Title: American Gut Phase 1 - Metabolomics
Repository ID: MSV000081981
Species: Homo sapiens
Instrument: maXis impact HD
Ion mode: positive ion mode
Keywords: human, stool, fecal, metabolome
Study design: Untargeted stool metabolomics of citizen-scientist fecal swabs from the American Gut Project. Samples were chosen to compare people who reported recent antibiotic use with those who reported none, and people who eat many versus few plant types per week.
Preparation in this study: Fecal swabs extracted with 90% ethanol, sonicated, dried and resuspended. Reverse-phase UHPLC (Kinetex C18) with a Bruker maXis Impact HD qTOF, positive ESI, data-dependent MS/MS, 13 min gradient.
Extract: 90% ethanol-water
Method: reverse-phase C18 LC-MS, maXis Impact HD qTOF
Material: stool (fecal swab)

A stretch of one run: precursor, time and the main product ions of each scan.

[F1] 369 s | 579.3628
133.086:1000
177.112:595
89.059:574
579.358:408
85.100:345
188.103:256
291.231:245
247.206:243
155.097:227
166.090:211

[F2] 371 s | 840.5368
840.538:1000
838.003:53
837.506:49
227.199:35
228.204:35
838.510:31
639.354:27
836.581:20
89.057:14
837.606:12

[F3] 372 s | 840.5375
840.538:1000
227.201:34
228.202:25
837.503:23
838.003:22
836.583:20
639.353:19
838.506:18
837.595:15
89.060:14

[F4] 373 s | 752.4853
752.486:1000
749.452:34
551.306:32
227.201:23
749.951:23
228.204:15
750.453:14

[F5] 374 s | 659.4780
227.201:1000
659.478:262
641.448:153
228.204:148
133.085:68
642.451:58
89.059:51

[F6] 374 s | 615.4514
227.201:1000
615.453:138
228.204:131
597.422:121
133.086:60
89.059:49
598.426:48

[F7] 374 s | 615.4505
227.201:1000
597.422:180
615.451:179
228.204:154
133.086:60
598.425:58
89.059:50

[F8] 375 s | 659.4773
227.201:1000
659.477:161
228.205:159
641.446:101
133.085:60
89.059:56

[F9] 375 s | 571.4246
227.201:1000
228.204:150
553.394:147
571.424:92
554.398:52
133.085:46
89.059:40

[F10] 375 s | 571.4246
227.201:1000
553.395:155
228.204:154
571.424:89
554.398:56

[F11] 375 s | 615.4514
227.201:1000
228.204:153
615.452:122
597.421:115
133.085:47
89.059:46

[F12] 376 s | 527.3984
227.201:1000
228.204:158
509.369:152
527.399:46
510.374:42

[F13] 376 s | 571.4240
227.201:1000
228.204:163
553.395:146
571.424:82
554.398:50
133.086:42

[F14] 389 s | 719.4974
717.478:1000
719.492:870
657.370:94
177.110:92
603.355:83
230.198:80
685.456:80
159.114:77
716.967:77
663.366:76

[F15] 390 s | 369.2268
369.227:1000
367.258:124
336.338:106
335.258:90
227.136:83
267.283:77
246.084:75
98.975:73
124.119:61
145.029:57

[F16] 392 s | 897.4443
897.451:1000
895.471:238
837.430:221
657.365:154
597.342:131
893.573:125
537.323:95
893.438:86
839.428:80
595.375:74

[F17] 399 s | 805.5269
805.523:1000
802.584:52
729.402:45
89.060:38
801.567:38
177.170:37
325.272:37
307.263:34
309.263:30
804.010:28

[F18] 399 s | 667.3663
667.369:1000
607.347:366
487.316:270
608.350:263
664.455:246
663.474:228
227.202:213
133.084:204
325.272:202
255.232:173

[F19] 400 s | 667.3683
667.370:1000
607.343:361
665.389:344
664.449:216
487.313:169
307.256:167
325.270:149
547.324:149
161.135:120
548.320:120

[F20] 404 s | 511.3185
511.317:1000
255.232:697
89.059:140
133.085:136
256.234:135
177.111:76
199.128:41
211.209:38
508.308:36
291.217:36

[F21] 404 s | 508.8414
255.232:1000
507.290:223
256.238:165
327.203:110
133.084:100
210.122:76
500.344:71
89.057:69
95.087:65
257.246:63

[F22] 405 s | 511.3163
511.320:1000
255.232:579
256.238:102
89.058:98
227.196:57
133.085:57
500.335:57
509.308:56
188.104:51
500.824:42

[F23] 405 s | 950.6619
255.233:1000
950.666:506
133.083:186
256.235:181
177.113:73
89.058:69
87.044:46

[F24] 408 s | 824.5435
824.543:1000
595.332:24
820.593:18
255.234:17
256.236:17
257.238:14

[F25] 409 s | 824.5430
824.544:1000
595.330:23
256.235:22
255.232:22
820.593:20
821.595:16

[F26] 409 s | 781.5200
779.514:1000
781.522:107

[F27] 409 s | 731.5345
255.232:1000
256.235:181
731.536:162
89.059:61
133.086:54
713.505:48

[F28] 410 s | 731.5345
255.232:1000
731.536:319
256.236:200
713.506:100
133.086:64
89.059:53

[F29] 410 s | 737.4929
735.487:1000
737.493:109

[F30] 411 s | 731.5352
255.232:1000
731.535:196
256.236:170
713.505:81
133.085:63
89.059:49

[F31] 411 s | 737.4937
735.487:1000
737.494:113

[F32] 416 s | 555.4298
255.232:1000
256.236:198
537.401:107
555.428:60
538.404:52

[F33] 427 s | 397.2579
397.257:1000
393.986:95
369.219:74
124.969:63
115.072:51
137.131:51
395.367:44
326.858:42
266.162:40
228.204:38

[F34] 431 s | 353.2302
353.228:1000
331.304:456
332.300:229
313.296:168
99.064:103
165.088:103
167.177:99
295.274:96
109.103:89
172.088:82

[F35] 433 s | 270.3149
270.318:1000
228.232:188
231.124:129
136.057:85
85.082:76
226.776:53

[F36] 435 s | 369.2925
369.296:1000
367.331:183
220.069:125
352.240:90
85.018:74
109.101:70
293.288:70
351.266:67
254.116:58
310.041:51

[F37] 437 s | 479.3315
479.335:1000
283.261:135
133.087:117
177.112:49
129.078:47
337.210:47
468.814:43
98.984:42
255.232:42
435.359:40

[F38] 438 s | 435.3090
98.982:1000
435.313:820
377.264:150
89.060:147
433.287:134
286.703:127
391.346:121
406.795:111
227.210:108
268.175:105

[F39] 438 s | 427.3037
427.303:1000
111.028:90
149.130:88
161.126:88
137.135:71
262.838:64
192.905:62
175.137:47
425.194:47
174.143:43

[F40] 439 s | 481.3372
283.261:1000
284.267:228
133.085:213
177.111:135
89.059:131
479.333:108
221.141:78
265.164:58
102.068:40

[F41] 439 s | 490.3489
283.264:1000
133.088:148
177.112:92
188.105:82
488.308:76
487.337:70
171.139:67
239.233:67
284.260:67
189.166:60

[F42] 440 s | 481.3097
481.308:1000
283.264:647
89.059:128
133.085:102
284.267:98
177.113:89
221.138:36

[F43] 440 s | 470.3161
283.263:1000
284.266:355
470.312:146
239.237:117
89.058:99
177.171:92
436.801:75
221.136:66
467.224:62
86.097:60

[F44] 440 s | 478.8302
283.263:1000
133.085:193
284.266:185
89.057:125
177.111:61
85.100:57
221.139:56
95.084:45
478.831:43

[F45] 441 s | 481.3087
481.307:1000
283.264:345
89.059:95
133.086:56
284.266:50
177.112:26
87.043:14

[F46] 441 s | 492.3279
283.264:1000
284.266:152
89.058:130
133.084:70
239.234:70
95.084:69
285.252:52

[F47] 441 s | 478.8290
283.263:1000
284.267:177
89.057:160
210.120:102
133.086:94
239.237:58
232.125:49
240.236:46

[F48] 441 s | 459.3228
283.262:1000
89.058:274
133.085:211
284.266:112
177.113:85
87.046:44
285.268:44

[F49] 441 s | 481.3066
481.308:1000
283.265:196
89.059:42
133.085:39
284.265:25
479.327:20
470.314:15
239.233:13
285.275:11
155.104:10

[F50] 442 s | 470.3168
283.263:1000
284.267:189
470.318:86
85.100:73
89.056:72
95.084:71
239.238:66
144.079:65
241.246:48
188.100:42

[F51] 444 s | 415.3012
283.266:1000
133.083:442
239.234:305
284.261:270
297.177:159
89.054:149
174.074:133
239.150:130
285.270:110
107.075:107

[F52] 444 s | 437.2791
98.982:1000
89.058:152
239.234:140
275.138:134
175.157:131
283.259:131
327.200:122
123.042:116
435.313:113
171.121:110

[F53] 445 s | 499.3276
499.323:1000
133.093:132
93.069:108
467.298:89
307.260:81
365.236:81
79.053:76
441.342:73
121.098:68
267.181:68

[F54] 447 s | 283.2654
283.263:1000
81.065:32
88.076:29
208.876:29
130.065:27
161.086:25
206.190:22
213.119:19
239.074:18
242.251:18

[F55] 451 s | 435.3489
98.983:1000
116.995:167
187.114:90
183.111:80
98.104:77
225.221:72
283.283:70
100.986:67
433.296:60
293.182:52

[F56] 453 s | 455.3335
455.334:1000
163.118:39
295.278:38
199.096:30
453.330:27
208.099:26
243.175:25
230.277:24
346.108:22
411.108:22

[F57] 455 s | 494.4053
283.263:1000
284.267:149
477.382:102

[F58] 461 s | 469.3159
469.314:1000
466.299:82
239.147:55
466.334:51
183.172:46
397.295:43
441.283:43
155.101:40
259.147:35
268.069:35

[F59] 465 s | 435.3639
98.983:1000
116.993:111

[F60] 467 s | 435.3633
98.983:1000
116.993:231
85.101:119
151.073:58
279.228:56
337.279:52
259.146:50
267.172:50
213.020:48
109.103:47
